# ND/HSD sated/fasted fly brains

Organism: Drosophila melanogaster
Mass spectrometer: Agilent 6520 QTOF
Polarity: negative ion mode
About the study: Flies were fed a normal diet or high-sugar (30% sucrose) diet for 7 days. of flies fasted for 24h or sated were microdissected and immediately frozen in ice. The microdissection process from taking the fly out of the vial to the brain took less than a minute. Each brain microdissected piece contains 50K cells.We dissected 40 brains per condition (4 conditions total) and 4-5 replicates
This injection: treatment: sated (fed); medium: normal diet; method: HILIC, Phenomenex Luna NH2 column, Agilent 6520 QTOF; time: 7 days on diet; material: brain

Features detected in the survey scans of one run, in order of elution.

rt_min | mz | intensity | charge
13.31 | 285.097 | 7.0e2 | -
13.31 | 262.872 | 6.9e2 | -
13.34 | 174.956 | 1.5e3 | -
13.34 | 164.967 | 1.1e3 | -
13.36 | 288.905 | 7.8e2 | -
13.36 | 314.920 | 6.9e2 | -
13.37 | 310.885 | 2.0e3 | -
13.37 | 217.005 | 1.0e3 | -
13.37 | 124.963 | 9.7e2 | -
13.37 | 1002.922 | 9.3e2 | -
13.37 | 222.927 | 8.8e2 | -
13.37 | 691.980 | 6.7e2 | -
13.39 | 286.908 | 1.6e3 | -
13.39 | 179.057 | 1.2e3 | -
13.39 | 177.981 | 9.3e2 | -
13.39 | 341.036 | 7.1e2 | -
13.39 | 344.955 | 6.7e2 | -
13.41 | 155.063 | 9.9e2 | -
13.41 | 258.919 | 8.2e2 | -
13.41 | 220.944 | 7.2e2 | -
13.42 | 205.081 | 7.2e2 | -
13.44 | 140.938 | 1.1e3 | -
13.47 | 277.087 | 7.3e2 | -
13.49 | 262.954 | 9.3e2 | -
13.49 | 352.861 | 8.5e2 | -
13.52 | 270.933 | 1.3e3 | -
13.52 | 164.964 | 8.7e2 | -
13.52 | 216.926 | 6.8e2 | -
13.54 | 288.907 | 8.4e2 | -
13.54 | 223.022 | 7.8e2 | -
13.54 | 326.853 | 6.8e2 | -
13.56 | 214.935 | 1.2e3 | -
13.56 | 233.049 | 1.1e3 | -
13.56 | 178.982 | 8.0e2 | -
13.57 | 286.908 | 1.5e3 | -
13.57 | 156.990 | 1.2e3 | -
13.57 | 270.937 | 1.1e3 | -
13.57 | 235.079 | 1.1e3 | -
13.57 | 158.950 | 8.5e2 | -
13.59 | 142.021 | 1.4e3 | -
13.59 | 301.051 | 1.3e3 | -
13.59 | 192.901 | 7.4e2 | -
13.59 | 124.966 | 7.0e2 | -
13.61 | 143.107 | 1.2e3 | -
13.61 | 238.901 | 9.1e2 | -
13.62 | 220.888 | 8.2e2 | -
13.64 | 214.930 | 1.1e3 | -
13.64 | 234.924 | 7.9e2 | -
13.64 | 357.017 | 7.2e2 | -
13.64 | 208.934 | 7.1e2 | -
13.71 | 270.934 | 1.1e3 | -
13.71 | 244.905 | 1.0e3 | -
13.72 | 174.106 | 1.8e3 | -
13.74 | 294.900 | 1.7e3 | -
13.74 | 231.064 | 1.4e3 | -
13.76 | 249.031 | 7.4e2 | -
13.77 | 210.919 | 8.9e2 | -
13.77 | 314.925 | 6.6e2 | -
13.79 | 258.919 | 8.2e2 | -
13.82 | 255.232 | 1.9e3 | -
13.82 | 1030.012 | 1.0e3 | -
13.84 | 235.181 | 9.1e2 | -
13.84 | 317.025 | 7.8e2 | -
13.86 | 258.923 | 1.1e3 | -
13.89 | 180.940 | 8.1e2 | -
13.89 | 208.069 | 6.9e2 | -
13.89 | 288.905 | 6.8e2 | -
13.91 | 262.874 | 7.1e2 | -
13.92 | 290.088 | 2.0e3 | -
13.92 | 155.946 | 1.4e3 | -
13.92 | 231.062 | 1.2e3 | -
13.92 | 152.935 | 1.0e3 | -
13.92 | 994.014 | 7.8e2 | -
13.94 | 292.899 | 1.5e3 | -
13.94 | 212.910 | 7.8e2 | -
13.96 | 178.059 | 2.3e3 | -
13.96 | 310.888 | 1.1e3 | -
13.96 | 156.076 | 1.1e3 | -
13.96 | 294.898 | 1.0e3 | -
13.96 | 352.862 | 7.7e2 | -
13.96 | 198.907 | 7.5e2 | -
13.97 | 233.049 | 1.1e3 | -
13.97 | 276.941 | 9.4e2 | -
13.97 | 249.031 | 7.9e2 | -
13.97 | 992.998 | 7.2e2 | -
13.99 | 211.061 | 1.4e3 | -
13.99 | 192.955 | 9.7e2 | -
13.99 | 238.901 | 7.9e2 | -
14.01 | 217.003 | 1.0e3 | -
14.02 | 270.932 | 1.1e3 | -
14.02 | 336.899 | 1.0e3 | -
14.02 | 140.940 | 7.8e2 | -
14.02 | 983.991 | 7.5e2 | -
14.02 | 199.169 | 7.0e2 | -
14.02 | 152.033 | 6.9e2 | -
14.04 | 254.959 | 2.2e3 | -
14.04 | 990.481 | 1.1e3 | 2
14.06 | 179.056 | 1.4e3 | -
14.06 | 233.052 | 1.0e3 | -
14.06 | 993.007 | 8.2e2 | 2
